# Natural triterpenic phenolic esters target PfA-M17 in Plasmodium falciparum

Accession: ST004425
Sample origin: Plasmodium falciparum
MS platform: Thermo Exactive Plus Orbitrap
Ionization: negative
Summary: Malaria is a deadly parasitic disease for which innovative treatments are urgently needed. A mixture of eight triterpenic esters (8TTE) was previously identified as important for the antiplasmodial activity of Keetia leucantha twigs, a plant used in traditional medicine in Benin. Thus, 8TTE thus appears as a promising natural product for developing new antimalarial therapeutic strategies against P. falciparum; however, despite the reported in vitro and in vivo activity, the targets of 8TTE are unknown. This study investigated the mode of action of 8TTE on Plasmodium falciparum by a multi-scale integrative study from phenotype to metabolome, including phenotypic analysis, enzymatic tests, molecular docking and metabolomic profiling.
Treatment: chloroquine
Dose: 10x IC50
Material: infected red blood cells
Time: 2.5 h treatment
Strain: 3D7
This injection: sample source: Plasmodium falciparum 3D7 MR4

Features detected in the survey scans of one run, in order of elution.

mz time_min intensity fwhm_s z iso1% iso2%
414.248 20.45 4.3e5 7 - - -
526.383 20.45 3.8e5 20 - - -
447.306 20.46 5.8e5 7 - - -
496.410 20.46 5.0e5 11 - - -
447.334 20.48 1.7e6 6 1 22 26
322.237 20.48 1.5e6 10 1 21 -
457.357 20.48 8.5e5 10 - - -
535.373 20.48 5.8e5 7 - - -
480.342 20.48 4.0e5 43 - - -
516.372 20.49 6.9e5 11 - - -
389.289 20.49 4.7e5 10 - - -
300.217 20.50 2.0e6 4 1 18 -
389.279 20.50 1.4e6 7 1 28 -
477.331 20.50 8.5e5 15 1 26 -
346.258 20.51 3.9e6 5 1 21 -
416.263 20.51 1.7e6 8 1 23 -
454.327 20.52 8.5e5 7 - - -
333.238 20.52 6.1e5 5 - - -
402.284 20.52 5.7e5 9 - - -
491.347 20.53 6.2e5 16 1 31 -
445.275 20.53 5.1e5 4 - - -
265.227 20.53 4.3e5 7 - - -
446.272 20.54 1.0e6 4 - - -
461.321 20.54 5.5e5 5 - - -
710.530 20.54 4.2e5 6 - - -
706.534 20.54 4.0e5 10 - - -
762.560 20.54 3.9e5 4 - - -
309.173 20.55 1.4e6 4 - - -
392.243 20.55 9.3e5 6 1 24 -
708.513 20.55 5.5e5 4 1 37 -
316.248 20.55 5.3e5 6 - - -
511.373 20.55 5.2e5 34 - - -
402.265 20.55 4.2e5 4 - - -
261.196 20.55 3.8e5 7 - - -
370.258 20.55 2.5e6 5 1 20 -
694.534 20.55 9.3e5 3 1 43 -
422.309 20.55 6.5e5 12 - - -
353.316 20.55 6.4e5 6 - - -
473.321 20.55 3.9e5 27 - - -
476.383 20.56 1.0e6 6 1 32 -
440.311 20.56 8.6e5 4 - - -
389.256 20.57 3.0e6 6 - - -
383.290 20.57 2.4e6 19 1 23 -
252.159 20.57 1.5e6 6 1 18 -
403.235 20.57 8.8e5 8 1 22 35
331.238 20.57 7.0e5 6 - - -
449.300 20.58 2.0e6 6 1 26 -
390.264 20.58 1.9e6 5 1 23 13
321.253 20.58 1.0e6 5 - - -
725.576 20.58 1.0e6 4 1 43 -
391.253 20.58 9.1e5 6 1 27 -
440.319 20.58 8.6e5 28 - - -
333.253 20.58 7.5e5 17 - - -
327.264 20.58 5.8e5 6 - - -
580.430 20.58 4.0e5 6 - - -
348.253 20.59 4.0e6 6 1 24 -
433.306 20.59 2.6e6 5 1 21 -
477.314 20.59 9.4e5 5 1 24 -
741.571 20.59 6.6e5 4 1 37 -
743.587 20.59 6.1e5 4 1 46 -
432.310 20.59 5.3e5 4 - - -
476.317 20.59 4.8e5 5 - - -
388.248 20.59 4.6e5 4 - - -
447.359 20.59 4.5e5 6 - - -
363.241 20.59 4.0e5 6 - - -
258.206 20.60 1.6e6 5 1 16 -
439.352 20.60 1.4e6 10 1 27 -
407.267 20.60 9.6e5 9 - - -
724.545 20.60 9.6e5 4 1 39 -
443.310 20.60 7.6e5 48 - - -
279.162 20.60 5.5e5 4 - - -
494.394 20.60 4.1e5 12 - - -
697.581 20.60 4.0e5 3 - - -
464.299 20.60 3.8e5 10 - - -
361.261 20.61 3.4e6 4 1 19 29
388.224 20.61 1.6e6 4 1 24 35
307.238 20.61 1.6e6 5 1 21 -
440.300 20.61 9.2e5 5 - - -
413.336 20.61 8.4e5 6 - - -
362.245 20.61 6.2e5 4 - - -
251.175 20.61 4.0e5 5 - - -
481.399 20.62 1.9e6 20 1 29 -
335.241 20.62 6.4e5 7 - - -
445.305 20.63 1.2e6 10 1 28 -
377.264 20.63 4.7e5 5 - - -
390.288 20.64 1.4e6 6 - - -
637.477 20.64 6.8e5 4 - - -
610.513 20.64 5.1e5 3 - - -
638.508 20.64 4.8e5 10 - - -
656.519 20.64 4.6e5 5 - - -
392.285 20.64 4.3e5 5 - - -
311.167 20.65 2.3e6 8 1 20 -
432.382 20.65 5.4e5 20 - - -
414.332 20.66 3.7e6 6 1 25 -
346.239 20.66 2.0e6 5 1 18 -
354.311 20.66 2.0e6 6 1 24 -
390.246 20.66 1.8e6 5 - - -
452.384 20.66 1.4e6 6 1 25 -
389.250 20.66 8.3e5 5 - - -
457.399 20.66 7.3e5 11 1 32 -
